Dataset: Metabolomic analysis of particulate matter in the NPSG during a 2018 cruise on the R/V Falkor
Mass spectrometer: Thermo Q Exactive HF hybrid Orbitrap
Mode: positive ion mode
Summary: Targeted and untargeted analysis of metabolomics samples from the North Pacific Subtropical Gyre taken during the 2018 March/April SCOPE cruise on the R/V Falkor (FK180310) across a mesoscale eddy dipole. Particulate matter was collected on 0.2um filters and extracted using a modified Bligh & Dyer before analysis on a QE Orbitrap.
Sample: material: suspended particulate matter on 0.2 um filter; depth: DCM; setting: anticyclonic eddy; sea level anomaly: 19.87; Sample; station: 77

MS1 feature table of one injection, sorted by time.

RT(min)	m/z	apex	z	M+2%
12.10	273.170	3.9e4	-	-
12.10	140.107	3.8e4	-	-
12.11	169.046	5.6e4	-	-
12.11	338.217	5.3e4	-	-
12.11	167.143	4.7e4	-	-
12.11	137.060	4.2e4	-	-
12.11	179.997	4.2e4	-	-
12.13	95.049	6.7e4	-	-
12.13	287.149	4.4e4	-	-
12.14	202.108	5.8e4	-	-
12.14	153.127	4.5e4	-	-
12.16	141.014	4.5e4	-	-
12.16	178.083	4.0e4	-	-
12.19	95.049	6.9e4	-	-
12.19	138.055	4.8e4	-	-
12.19	295.190	4.7e4	-	-
12.19	99.092	4.3e4	-	-
12.20	126.091	4.7e4	-	-
12.20	206.077	3.8e4	-	-
12.23	224.055	4.3e4	-	-
12.28	247.961	4.1e4	-	-
12.28	111.067	3.9e4	-	-
12.29	165.064	1.6e5	-	-
12.29	130.933	4.4e4	-	-
12.31	410.238	4.3e4	-	-
12.31	271.190	4.2e4	-	-
12.31	141.014	3.8e4	-	-
12.34	90.055	4.7e4	-	-
12.34	143.154	4.5e4	-	-
12.34	191.107	4.1e4	-	-
12.35	125.020	4.2e4	-	-
12.35	148.060	3.8e4	-	-
12.37	223.987	5.9e4	-	-
12.37	143.070	5.1e4	-	-
12.37	207.138	4.7e4	-	-
12.37	286.165	4.2e4	-	-
12.38	192.062	1.4e5	-	-
12.38	103.087	1.3e5	-	-
12.38	85.077	8.9e4	-	-
12.38	101.108	5.9e4	-	-
12.38	120.973	5.4e4	-	-
12.38	139.087	4.5e4	-	-
12.38	360.238	4.0e4	-	-
12.38	84.056	3.8e4	-	-
12.40	275.149	4.2e4	-	-
12.40	84.081	3.9e4	-	-
12.40	221.117	3.8e4	-	-
12.41	143.067	7.4e4	-	-
12.41	95.049	7.2e4	-	-
12.41	173.117	3.9e4	-	-
12.43	168.044	1.4e5	-	-
12.43	160.012	5.2e4	-	-
12.43	294.154	4.1e4	-	-
12.43	439.995	4.0e4	-	-
12.44	290.196	8.1e4	-	-
12.44	294.191	6.4e4	-	-
12.44	225.123	5.8e4	-	-
12.44	332.170	5.2e4	-	-
12.44	273.170	4.9e4	-	-
12.44	130.933	4.2e4	-	-
12.44	272.186	4.1e4	-	-
12.44	267.976	4.0e4	-	-
12.44	279.001	3.8e4	-	-
12.46	157.980	8.2e4	-	-
12.46	95.546	5.6e4	-	-
12.46	98.097	4.8e4	-	-
12.46	142.086	4.0e4	-	-
12.47	173.081	4.6e4	-	-
12.47	390.212	4.4e4	-	-
12.47	119.069	4.3e4	-	-
12.49	295.190	4.7e4	-	-
12.49	264.181	4.5e4	-	-
12.49	104.908	4.1e4	-	-
12.50	299.149	6.0e4	-	-
12.50	313.143	5.5e4	-	-
12.50	410.238	5.0e4	-	-
12.50	352.233	4.8e4	-	-
12.50	125.020	4.3e4	-	-
12.50	184.105	4.2e4	-	-
12.50	231.123	4.0e4	-	-
12.52	366.212	5.2e4	-	-
12.52	278.212	3.8e4	-	-
12.54	106.065	4.1e4	-	-
12.55	334.222	5.3e4	-	-
12.57	253.180	5.1e4	-	-
12.57	90.055	4.9e4	-	-
12.57	148.060	3.8e4	-	-
12.58	107.050	4.2e4	-	-
12.58	318.155	3.9e4	-	-
12.60	275.149	4.8e4	-	-
12.60	183.078	4.6e4	-	-
12.60	330.191	4.1e4	-	-
12.61	238.988	8.3e4	-	-
12.61	253.965	6.1e4	-	-
12.61	325.201	5.3e4	-	-
12.61	167.061	4.4e4	-	-
12.63	239.985	8.3e4	-	-
12.63	374.217	6.0e4	-	-
12.63	280.175	5.8e4	-	-
12.63	241.155	5.6e4	-	-
